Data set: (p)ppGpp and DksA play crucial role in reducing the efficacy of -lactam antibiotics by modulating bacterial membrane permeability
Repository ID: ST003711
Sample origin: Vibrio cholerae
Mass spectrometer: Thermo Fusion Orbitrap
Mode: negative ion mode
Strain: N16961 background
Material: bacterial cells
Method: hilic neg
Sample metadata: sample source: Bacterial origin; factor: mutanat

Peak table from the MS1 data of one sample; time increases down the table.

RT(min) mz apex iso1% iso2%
3.12 406.8724 5.6e3 - -
3.12 416.7443 5.4e3 - -
3.12 480.8050 5.3e3 - -
3.12 242.2208 5.1e3 - -
3.15 302.8405 3.9e4 - -
3.15 238.9367 3.4e4 - -
3.15 304.8378 3.3e4 - -
3.15 378.7704 2.2e4 - -
3.15 376.7731 2.0e4 - -
3.15 212.9339 1.7e4 - -
3.15 362.7964 1.4e4 - -
3.15 288.8638 1.3e4 - -
3.15 342.8117 1.1e4 - -
3.15 126.0171 1.1e4 - -
3.15 438.7262 1.0e4 - -
3.15 360.7992 9.7e3 - -
3.15 526.7711 8.3e3 - -
3.15 382.8865 8.1e3 - -
3.15 306.8353 7.8e3 - -
3.15 116.0796 7.4e3 - -
3.15 214.9310 6.9e3 - -
3.15 488.8151 6.6e3 - -
3.15 524.7740 5.8e3 - -
3.15 240.9348 5.0e3 - -
3.18 199.8050 2.6e4 - -
3.18 452.7031 2.1e4 - -
3.18 201.9969 2.0e4 - -
3.18 450.7057 1.5e4 - -
3.18 277.8610 1.5e4 - -
3.18 528.6327 1.4e4 - -
3.18 454.7003 1.3e4 - -
3.18 380.7677 1.1e4 - -
3.18 436.7289 1.1e4 - -
3.18 312.8693 9.7e3 - -
3.18 512.6587 9.6e3 - -
3.18 222.9627 8.9e3 - -
3.18 434.7318 7.4e3 - -
3.18 412.7499 6.2e3 - -
3.18 390.2946 6.0e3 - -
3.18 416.8475 5.1e3 - -
3.18 296.8954 4.7e3 - -
3.18 456.6979 4.6e3 - -
3.21 526.6354 1.3e4 - -
3.21 279.8581 1.1e4 - -
3.21 510.6614 1.0e4 - -
3.21 319.0649 9.9e3 - -
3.21 524.6384 8.9e3 - -
3.21 602.5658 7.9e3 - -
3.21 300.0857 6.7e3 - -
3.21 244.0595 6.4e3 - -
3.21 530.6304 5.9e3 - -
3.21 676.4981 5.4e3 - -
3.21 166.9958 4.8e3 - -
3.24 196.0728 1.6e4 - -
3.24 692.3783 6.6e3 - -
3.24 600.5683 6.1e3 - -
3.24 314.8668 5.9e3 - -
3.27 170.0238 6.3e3 - -
3.30 218.1035 2.9e4 - -
3.30 160.0614 2.6e4 - -
3.30 480.6979 1.2e4 - -
3.30 297.2437 1.1e4 - -
3.30 256.0941 1.1e4 - -
3.30 278.9816 8.8e3 - -
3.30 300.1819 7.4e3 - -
3.30 464.7239 6.6e3 - -
3.30 302.7462 4.6e3 - -
3.33 256.9029 5.0e4 - -
3.33 229.0831 9.3e3 - -
3.33 108.0214 8.1e3 - -
3.33 277.0333 7.0e3 - -
3.33 476.7840 6.3e3 - -
3.33 468.2476 5.9e3 - -
3.33 376.7995 5.2e3 - -
3.33 628.4279 5.2e3 - -
3.33 158.8466 4.9e3 - -
3.33 197.1547 4.8e3 - -
3.33 550.7167 4.6e3 - -
3.36 254.9860 1.9e4 - -
3.36 404.7680 1.5e4 - -
3.36 473.2184 1.1e4 - -
3.36 220.9440 9.5e3 - -
3.36 248.1738 8.8e3 - -
3.36 263.0177 8.7e3 - -
3.36 556.6278 8.6e3 - -
3.36 554.6304 7.5e3 - -
3.36 628.5634 6.6e3 - -
3.36 239.0119 6.5e3 - -
3.36 381.1018 6.2e3 - -
3.36 254.9681 5.5e3 - -
3.36 404.8486 5.4e3 - -
3.36 136.8629 5.4e3 - -
3.36 299.2593 5.4e3 - -
3.36 245.9660 5.2e3 - -
3.36 162.0487 5.2e3 - -
3.36 466.7212 5.1e3 - -
3.36 156.0665 4.9e3 - -
3.36 280.9473 4.9e3 - -
3.36 762.3165 4.8e3 - -
3.39 237.0148 1.8e4 - -
3.39 406.7653 1.8e4 - -
3.39 269.2488 1.6e4 - -
3.39 185.0567 1.3e4 - -
3.39 390.7914 9.1e3 - -
3.39 482.6953 7.9e3 - -
3.39 447.1371 7.7e3 - -
3.39 215.0827 7.2e3 - -
3.39 283.9219 7.0e3 - -
3.39 328.9187 6.6e3 - -
3.39 363.0338 6.4e3 - -
3.39 688.5196 5.3e3 - -
3.39 216.9078 4.7e3 - -
3.42 252.9888 4.5e4 - -
3.42 330.8355 3.1e4 - -
3.42 332.8328 2.7e4 - -
3.42 258.9001 2.4e4 - -
3.42 182.9701 2.3e4 - -
3.42 227.9368 1.1e4 - -
3.42 314.8616 1.1e4 - -
3.42 380.8894 8.7e3 - -
3.42 388.7939 8.2e3 - -
3.42 366.9478 7.9e3 - -
3.42 389.9899 7.9e3 - -
3.42 630.5607 7.3e3 - -
3.42 478.7814 6.4e3 - -
3.42 261.9788 6.4e3 - -
3.45 118.9181 3.0e4 - -
3.45 264.0339 1.9e4 - -
3.45 402.8513 8.3e3 - -
3.45 400.8541 7.8e3 - -
3.45 166.9961 7.1e3 - -
3.45 408.7628 7.0e3 - -
3.45 538.6567 5.6e3 - -
3.45 242.9261 5.3e3 - -
3.45 474.7868 5.1e3 - -
3.45 384.8308 4.8e3 - -
3.45 486.5542 4.7e3 - -
3.48 218.9469 2.1e4 - -
3.48 240.9289 1.6e4 - -
3.48 266.9317 8.5e3 - -
3.48 478.7007 7.5e3 - -
3.48 334.8304 7.0e3 - -
3.48 663.4806 6.4e3 - -
3.48 404.9035 5.9e3 - -
3.48 93.0092 5.7e3 - -
3.48 117.0555 5.7e3 - -
3.51 280.0078 1.8e4 - -
3.51 397.0755 7.9e3 - -
3.51 257.1509 6.5e3 - -
3.51 490.8688 6.4e3 - -
3.51 702.4957 5.0e3 - -
3.54 316.8587 7.5e3 - -
3.54 343.0031 6.4e3 - -
3.54 145.9495 5.4e3 - -
3.54 488.8716 5.3e3 - -
3.54 452.9128 4.9e3 - -
3.57 477.1728 4.3e4 21 -
3.57 513.1496 5.4e3 - -
3.57 450.9156 5.1e3 - -
3.60 133.0154 4.7e4 - -
3.60 187.0975 4.5e4 - -
3.60 341.0062 2.2e4 - -
3.60 365.0508 1.4e4 - -
3.60 414.9389 8.5e3 - -
3.60 268.0707 7.9e3 - -
3.60 416.9361 5.8e3 - -
3.60 202.9729 5.7e3 - -
3.63 326.9215 1.0e4 - -
3.63 351.0351 1.0e4 - -
3.63 376.9829 9.1e3 - -
3.63 330.0693 8.6e3 - -
3.63 324.9138 7.8e3 - -
3.63 378.9804 5.9e3 - -
3.66 337.8785 1.8e4 - -
3.66 139.9754 7.7e3 - -
3.66 523.6999 5.6e3 - -
3.66 107.0361 5.4e3 - -
3.69 223.9748 4.7e4 - -
3.69 719.4876 4.5e4 37 -
3.69 234.0036 3.0e4 - -
3.69 745.5031 1.8e4 - -
3.69 232.0828 1.3e4 - -
3.69 717.4720 8.8e3 - -
3.69 231.1351 8.3e3 - -
3.69 169.8771 6.3e3 - -
3.69 625.5056 5.0e3 - -
3.69 338.9295 4.7e3 - -
3.72 208.0008 1.2e4 - -
3.72 120.9287 7.8e3 - -
3.72 331.9808 6.5e3 - -
3.72 557.6794 6.0e3 - -
3.72 559.6769 4.7e3 - -
3.72 298.9109 4.7e3 - -
3.75 317.9651 8.3e3 - -
3.75 168.8575 8.0e3 - -
3.75 72.0089 6.1e3 - -
3.75 560.8635 5.9e3 - -
3.75 124.0014 5.3e3 - -
3.77 348.0541 1.9e4 - -
3.77 307.9363 1.5e4 - -
